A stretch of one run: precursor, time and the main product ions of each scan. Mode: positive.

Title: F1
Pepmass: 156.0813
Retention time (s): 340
56.051	10
69.046	6
81.046	9
82.052	16
83.061	61
93.046	31
95.064	11
96.057	42
110.074	100
END

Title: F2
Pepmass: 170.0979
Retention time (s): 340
56.051	8
68.050	7
81.047	11
83.063	45
96.069	27
97.079	13
109.078	15
124.089	100
END

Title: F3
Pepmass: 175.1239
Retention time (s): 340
60.055	11
70.066	100
124.088	12
END

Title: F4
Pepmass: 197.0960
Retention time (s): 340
56.046	15
56.959	15
70.067	100
81.048	30
82.055	15
86.036	15
95.065	30
110.080	45
112.079	30
118.983	15
122.074	15
133.073	13
134.064	15
134.179	13
137.025	13
137.908	13
138.133	13
140.022	13
140.845	13
140.997	13
142.958	15
144.038	13
145.827	13
148.848	13
150.968	13
152.071	30
152.932	13
155.964	13
157.155	13
157.869	13
158.185	13
161.208	13
163.890	13
164.991	13
169.091	15
179.088	30
END

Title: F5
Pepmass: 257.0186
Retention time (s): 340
57.072	16
62.982	100
65.917	8
83.061	16
95.058	8
110.071	40
114.002	8
117.995	8
120.006	48
129.065	8
141.991	16
149.837	8
160.036	8
160.844	7
163.062	7
164.816	7
165.078	7
165.944	7
168.890	7
169.103	7
170.070	7
171.028	7
171.981	7
174.974	7
175.086	7
177.068	7
178.113	7
184.072	7
187.226	7
187.809	7
197.118	7
199.122	7
204.084	7
204.836	7
205.166	7
206.026	7
END

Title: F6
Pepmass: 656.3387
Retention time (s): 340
88.082	1
120.006	1
128.955	1
164.034	1
174.051	1
257.306	1
270.282	1
365.943	1
377.206	1
378.176	1
437.899	1
447.253	1
447.943	1
453.927	1
460.999	1
467.215	1
468.963	1
469.941	1
470.996	1
477.908	1
479.254	1
491.263	1
504.186	1
504.657	1
509.270	1
516.233	1
519.168	1
525.180	1
529.945	1
530.948	1
534.188	1
534.916	1
614.329	1
638.340	1
654.335	1
656.339	100
END

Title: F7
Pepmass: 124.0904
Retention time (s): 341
42.036	100
56.053	6
70.068	6
95.065	6
96.072	6
END

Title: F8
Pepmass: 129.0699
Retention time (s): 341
56.051	22
66.034	8
83.062	100
84.966	5
END

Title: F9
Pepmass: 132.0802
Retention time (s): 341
41.039	17
43.031	29
44.050	100
56.051	4
58.068	7
68.050	40
83.063	15
86.063	27
90.056	8
END

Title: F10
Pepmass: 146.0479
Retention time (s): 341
43.019	20
44.048	20
45.038	40
55.056	20
56.054	20
58.065	60
58.906	17
59.060	20
60.076	20
60.991	17
62.030	17
62.936	20
65.045	17
68.050	40
69.034	20
70.964	20
72.081	20
74.030	20
77.909	17
78.096	17
79.115	17
80.054	17
81.065	17
84.084	60
86.064	60
87.024	20
100.079	20
101.023	17
102.955	17
103.060	17
103.974	17
114.023	80
115.029	100
118.059	20
128.034	40
146.051	20
END

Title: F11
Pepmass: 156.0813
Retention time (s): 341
56.052	6
69.048	9
81.048	4
82.055	13
83.062	40
93.048	21
95.062	5
96.058	100
110.074	48
138.072	5
END

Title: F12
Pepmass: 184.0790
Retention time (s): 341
44.051	4
45.034	16
56.054	4
58.068	8
60.081	20
68.049	8
69.049	4
71.073	16
81.047	8
82.052	8
83.001	27
84.085	8
86.101	97
93.046	12
95.068	4
96.058	64
98.988	51
101.009	8
102.098	4
104.116	8
110.071	20
111.009	8
121.055	4
125.002	100
126.991	4
160.036	4
166.065	8
184.078	4
END

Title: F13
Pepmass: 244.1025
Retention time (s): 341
42.036	4
70.070	5
72.081	100
END

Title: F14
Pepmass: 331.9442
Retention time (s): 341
128.956	100
181.983	5
END

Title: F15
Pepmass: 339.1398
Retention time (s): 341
112.045	10
120.002	29
128.961	48
141.975	10
160.004	10
181.964	10
184.070	10
185.063	19
195.022	19
205.065	19
210.021	10
217.030	10
219.076	10
234.068	10
235.013	8
235.833	8
236.115	8
236.249	8
242.091	8
244.079	8
247.078	8
252.103	29
256.281	8
256.968	10
259.248	8
259.810	8
259.998	8
264.120	19
265.131	10
278.079	10
282.118	100
309.135	69
321.120	10
322.095	10
331.311	10
332.173	10
END

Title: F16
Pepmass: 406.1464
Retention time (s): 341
84.961	2
120.011	2
126.059	2
128.964	7
144.925	2
147.092	2
153.005	2
176.071	2
182.856	2
185.053	2
196.980	2
201.808	5
203.060	2
204.088	2
208.067	2
212.112	2
215.806	2
226.921	2
235.990	5
244.101	5
261.998	2
277.868	2
278.787	2
279.983	2
282.122	2
299.990	5
305.101	5
308.871	2
309.130	2
339.133	7
355.080	2
366.663	2
386.955	2
388.142	10
394.961	2
406.152	100
END

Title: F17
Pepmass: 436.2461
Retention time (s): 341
70.067	9
79.999	6
113.075	6
120.083	18
128.958	11
143.127	3
147.085	6
149.033	3
154.104	6
155.091	3
164.102	3
165.105	3
217.138	6
229.090	3
234.927	6
243.153	3
245.136	9
247.963	9
259.162	6
268.904	3
270.129	6
272.142	22
287.161	22
289.179	6
299.177	6
304.191	9
329.971	11
342.157	6
347.968	6
361.205	6
362.707	9
379.218	6
401.208	9
406.149	11
419.219	9
436.245	100
END

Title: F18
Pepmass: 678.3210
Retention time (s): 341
120.006	2
128.955	1
135.976	1
164.034	2
207.024	1
218.102	1
247.021	1
272.152	1
273.108	1
274.924	1
287.158	2
329.984	1
342.110	1
384.190	1
436.242	5
446.873	1
494.367	1
494.995	2
510.981	1
511.702	1
513.834	1
520.793	1
538.347	1
554.503	1
555.993	1
559.232	1
581.270	1
600.485	1
604.311	1
618.279	1
634.266	1
648.328	2
660.331	2
661.277	1
668.779	1
678.328	100
END

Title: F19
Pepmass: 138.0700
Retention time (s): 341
42.035	27
43.029	9
44.944	8
45.073	8
45.903	9
47.057	9
48.078	8
56.011	8
58.071	9
59.073	8
60.009	8
61.985	8
65.037	8
66.044	8
68.049	8
69.046	9
69.974	8
71.057	8
75.997	8
77.042	8
81.018	8
83.070	8
88.937	8
90.954	8
92.053	8
93.950	8
96.055	100
97.069	9
97.888	8
106.905	8
107.073	8
110.072	18
111.015	8
112.067	8
116.093	8
118.071	8
END

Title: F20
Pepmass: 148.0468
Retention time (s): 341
44.980	6
46.998	21
62.981	12
74.007	100
88.023	15
102.006	8
END

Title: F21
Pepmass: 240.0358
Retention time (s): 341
56.966	75
74.010	100
80.998	25
89.061	25
102.001	25
111.973	25
113.989	50
117.987	25
128.961	75
132.007	25
138.966	50
151.137	21
151.960	21
153.002	25
153.113	21
156.111	21
159.024	21
159.191	21
159.945	21
161.036	21
164.935	21
166.098	25
167.086	21
168.043	21
168.200	21
168.928	21
170.092	21
171.059	21
173.835	21
179.905	21
190.073	25
193.223	21
193.976	21
194.093	21
195.134	21
223.088	25
END

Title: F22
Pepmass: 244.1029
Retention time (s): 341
70.067	5
72.083	100
END

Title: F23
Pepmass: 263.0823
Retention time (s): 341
51.018	14
72.084	42
86.995	14
90.056	14
104.997	70
130.049	14
137.000	14
142.954	14
162.121	14
164.034	14
173.048	12
180.012	12
184.038	12
184.141	12
184.943	12
185.159	12
185.850	12
188.843	12
191.008	12
192.230	12
192.910	12
193.899	12
197.017	12
198.763	12
198.929	12
203.022	12
204.179	12
204.943	12
207.018	12
208.757	12
209.867	14
210.205	12
212.239	12
245.169	14
254.828	14
263.084	100
END

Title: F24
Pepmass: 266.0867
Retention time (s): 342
72.083	23
81.046	17
82.050	10
122.075	100
123.077	92
128.956	5
144.053	22
145.057	20
END

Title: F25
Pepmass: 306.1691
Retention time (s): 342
49.897	5
60.062	11
62.980	5
70.066	22
72.084	11
81.047	11
82.048	11
106.867	5
112.018	5
120.006	11
121.001	5
122.075	100
123.082	59
128.958	5
129.086	5
140.084	5
141.988	5
144.050	45
145.059	27
150.069	5
151.028	5
157.047	5
158.035	5
164.036	16
165.040	16
175.123	16
184.089	5
186.030	11
198.112	5
202.004	11
203.122	5
208.026	5
243.050	11
244.140	11
246.030	11
289.158	11
END

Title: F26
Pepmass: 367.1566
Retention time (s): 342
81.046	4
122.072	50
128.958	18
182.066	14
210.066	23
228.074	100
244.171	4
246.090	24
END

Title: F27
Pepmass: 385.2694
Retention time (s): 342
57.052	11
62.986	11
70.065	55
103.932	11
104.124	11
110.078	11
112.094	22
116.067	11
122.077	22
128.958	55
140.085	11
141.110	22
156.117	11
157.116	22
158.106	11
169.116	11
171.037	11
175.127	44
182.058	11
183.154	11
192.115	11
194.132	11
209.141	11
210.070	33
212.901	11
217.123	11
220.973	22
228.080	44
229.170	22
237.142	11
255.155	33
272.177	22
326.214	22
367.258	22
368.250	33
385.268	100
END

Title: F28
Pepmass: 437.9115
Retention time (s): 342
70.065	13
128.955	100
133.092	13
166.928	13
209.983	13
215.794	13
220.963	13
224.036	13
234.927	40
250.105	13
270.154	13
272.186	13
282.722	11
287.158	13
287.959	66
289.158	11
292.032	11
297.073	11
297.769	11
297.965	11
299.722	11
302.813	11
305.978	13
309.209	11
310.008	11
318.024	11
322.128	13
326.214	27
331.986	27
335.398	13
340.895	97
368.242	13
385.136	13
385.276	27
393.872	13
428.486	13
END

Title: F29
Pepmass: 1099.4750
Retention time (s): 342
113.101	3
201.842	3
203.010	3
244.874	3
258.213	3
351.184	3
358.810	3
411.956	3
438.131	3
441.987	3
463.156	3
466.738	3
486.366	3
615.713	3
656.192	3
747.006	3
749.801	3
789.259	3
799.435	3
813.912	3
822.543	3
825.952	3
853.239	3
934.247	3
941.732	3
943.557	3
956.604	3
959.523	3
976.945	3
1030.977	3
1037.304	3
1038.064	3
1046.517	3
1053.749	3
1064.593	3
1099.481	100
END

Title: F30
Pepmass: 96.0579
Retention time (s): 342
41.041	50
42.037	100
49.999	43
63.896	43
67.020	50
69.049	43
70.103	43
81.043	43
86.109	43
92.984	43
93.862	43
END

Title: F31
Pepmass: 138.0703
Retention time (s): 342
42.033	18
43.038	18
44.049	16
45.926	16
54.040	16
54.900	16
55.973	16
58.985	18
63.000	18
65.039	16
65.887	16
67.044	16
68.055	16
69.051	18
78.035	16
79.047	16
80.022	16
81.033	16
82.019	16
82.898	16
83.057	18
85.106	16
88.934	16
89.995	16
90.966	16
92.097	16
94.069	18
94.912	16
95.068	18
96.060	100
97.091	16
98.974	16
102.937	16
107.079	16
110.074	36
122.064	18
END

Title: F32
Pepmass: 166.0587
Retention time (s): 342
46.030	7
56.052	100
57.036	7
58.068	4
65.007	7
74.026	79
75.031	9
83.001	4
84.002	7
85.035	4
102.054	12
103.059	4
112.008	4
120.083	13
149.029	7
END

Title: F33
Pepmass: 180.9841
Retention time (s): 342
54.987	10
71.955	4
98.977	100
END

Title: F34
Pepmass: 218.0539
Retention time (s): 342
56.968	18
58.066	9
60.079	18
62.981	9
64.952	9
71.049	9
72.960	9
83.046	9
84.085	45
85.030	56
90.051	9
98.979	100
112.116	9
113.987	18
128.956	9
141.070	8
142.000	8
142.956	8
144.107	9
145.084	18
150.876	8
151.844	8
152.089	8
155.054	8
155.957	8
158.001	8
164.047	8
166.830	8
166.990	8
171.804	8
171.953	8
173.898	8
174.009	8
174.892	8
179.862	8
183.065	9
END

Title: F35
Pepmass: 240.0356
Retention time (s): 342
56.968	20
71.045	20
73.035	20
80.107	20
85.030	40
85.994	40
99.875	20
113.992	20
117.984	20
122.072	20
128.960	40
136.068	20
138.968	100
145.079	40
152.995	20
172.152	17
173.860	17
178.132	17
179.994	17
180.101	17
181.023	17
183.080	17
185.034	17
187.786	17
187.949	17
189.086	17
189.935	17
190.075	17
194.115	17
194.887	17
195.120	17
201.882	17
214.862	17
215.045	17
222.063	20
233.974	20
END

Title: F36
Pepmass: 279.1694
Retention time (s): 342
57.073	12
121.032	4
149.028	100
201.052	18
END

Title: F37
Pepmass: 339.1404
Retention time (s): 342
57.073	4
76.000	4
81.910	4
120.009	4
128.956	4
149.024	15
162.115	8
165.922	4
185.055	15
195.081	8
201.058	11
213.034	4
216.087	4
234.103	4
234.750	3
236.109	4
237.989	3
239.079	3
246.193	3
247.085	3
249.228	3
250.919	3
252.100	19
256.140	3
256.966	4
262.096	4
264.107	8
274.107	4
279.142	4
282.113	24
291.365	4
308.755	4
309.130	47
321.125	4
325.775	4
339.140	100
END

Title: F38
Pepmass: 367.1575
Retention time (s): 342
81.046	5
122.073	60
128.960	14
182.070	8
210.064	25
228.076	100
246.085	33
END

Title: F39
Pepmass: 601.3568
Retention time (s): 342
70.064	14
122.077	21
128.960	14
151.849	7
164.032	14
165.034	7
176.142	7
182.070	7
186.809	7
191.904	7
195.120	14
210.056	7
213.133	7
228.080	35
246.090	21
292.167	7
310.186	21
316.820	7
392.198	7
403.799	7
406.030	7
407.246	85
426.896	7
445.839	6
447.143	6
448.472	6
450.973	6
460.118	7
479.940	7
504.300	28
526.878	7
533.996	7
557.250	7
559.950	7
599.507	7
601.353	100
END

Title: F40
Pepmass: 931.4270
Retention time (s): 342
176.153	1
221.153	1
263.842	1
304.130	2
310.181	1
360.356	1
407.249	2
412.107	1
504.290	1
559.704	1
601.360	3
654.526	1
664.001	1
665.157	1
665.864	1
667.551	1
670.256	1
670.659	1
673.841	1
673.979	1
676.236	1
684.918	1
711.842	1
746.845	1
749.955	1
776.448	1
794.883	1
802.804	1
810.955	1
875.866	1
884.698	1
887.325	1
887.827	1
922.202	1
928.546	2
931.418	100
END

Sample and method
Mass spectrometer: ABI Sciex 6600 TripleTOF
Study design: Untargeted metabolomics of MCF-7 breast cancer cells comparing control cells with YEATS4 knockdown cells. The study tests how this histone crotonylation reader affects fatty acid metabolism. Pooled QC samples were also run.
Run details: run type: pooled QC; treatment: quality control; sample source: MCF-7 cell; chromatography: Reversed phase; ACQUITY UPLC BEH Amide (100 x 2.1mm,1.7um)
Title: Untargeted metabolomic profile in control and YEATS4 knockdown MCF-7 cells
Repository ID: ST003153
